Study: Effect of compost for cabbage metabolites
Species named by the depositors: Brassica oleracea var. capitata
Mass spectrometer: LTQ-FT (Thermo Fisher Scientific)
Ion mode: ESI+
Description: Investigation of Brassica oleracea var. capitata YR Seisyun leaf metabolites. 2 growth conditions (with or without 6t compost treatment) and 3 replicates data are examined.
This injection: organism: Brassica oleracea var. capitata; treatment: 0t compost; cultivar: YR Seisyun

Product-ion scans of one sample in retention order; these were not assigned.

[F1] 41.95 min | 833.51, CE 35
Product m/z | Relative intensity
317.23 | 24
365.39 | 20
573.31 | 100
607.47 | 20
663.54 | 22
745.91 | 21
787.62 | 19
809.32 | 22
810.12 | 76
815.50 | 47

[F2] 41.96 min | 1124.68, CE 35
Product m/z | Relative intensity
994.57 | 7
995.60 | 7
1037.69 | 3
1038.67 | 4
1065.71 | 83
1066.65 | 100
1095.64 | 4
1096.70 | 4
1105.69 | 19
1106.66 | 25

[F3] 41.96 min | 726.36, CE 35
Product m/z | Relative intensity
371.24 | 14
379.52 | 17
433.13 | 16
437.55 | 15
609.31 | 19
613.49 | 100
614.62 | 14
627.56 | 72
707.49 | 17
708.57 | 15

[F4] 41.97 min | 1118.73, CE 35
Product m/z | Relative intensity
442.37 | 18
779.66 | 72
833.75 | 75
849.54 | 20
1091.70 | 100

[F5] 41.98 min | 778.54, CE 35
Product m/z | Relative intensity
281.08 | 19
321.49 | 13
479.35 | 22
500.41 | 100
504.93 | 23
518.39 | 86
567.23 | 29
657.92 | 26
666.40 | 13
684.86 | 14

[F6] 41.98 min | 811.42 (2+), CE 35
Product m/z | Relative intensity
666.51 | 8
679.80 | 23
680.49 | 30
722.70 | 11
736.63 | 100
737.51 | 17
788.19 | 20
1164.59 | 13
1165.62 | 11
1221.60 | 7

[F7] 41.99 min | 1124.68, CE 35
Product m/z | Relative intensity
994.60 | 7
995.60 | 7
1037.71 | 3
1038.65 | 3
1065.61 | 86
1066.63 | 100
1095.62 | 3
1096.73 | 4
1105.70 | 21
1106.65 | 24

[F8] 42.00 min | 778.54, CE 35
Product m/z | Relative intensity
318.91 | 16
421.87 | 29
500.29 | 100
518.50 | 80
554.01 | 13
595.30 | 16
614.58 | 13
665.99 | 35
679.73 | 33
760.54 | 39

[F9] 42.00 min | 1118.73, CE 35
Product m/z | Relative intensity
339.04 | 63
524.57 | 34
877.30 | 31
911.56 | 48
943.56 | 49
1023.51 | 43
1046.91 | 100
1101.44 | 78

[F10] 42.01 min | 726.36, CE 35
Product m/z | Relative intensity
315.21 | 8
500.62 | 7
608.66 | 20
609.56 | 22
613.41 | 100
614.42 | 11
627.59 | 29
681.46 | 10
685.53 | 8
708.56 | 8

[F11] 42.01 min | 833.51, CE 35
Product m/z | Relative intensity
317.32 | 59
572.80 | 43
573.52 | 100
734.01 | 35
774.91 | 41
789.47 | 39
808.84 | 38
809.78 | 72
810.73 | 63
815.20 | 55

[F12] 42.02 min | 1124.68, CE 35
Product m/z | Relative intensity
864.53 | 2
994.63 | 3
995.53 | 7
1037.66 | 2
1038.56 | 4
1065.66 | 41
1066.65 | 100
1096.72 | 4
1105.64 | 10
1106.64 | 27
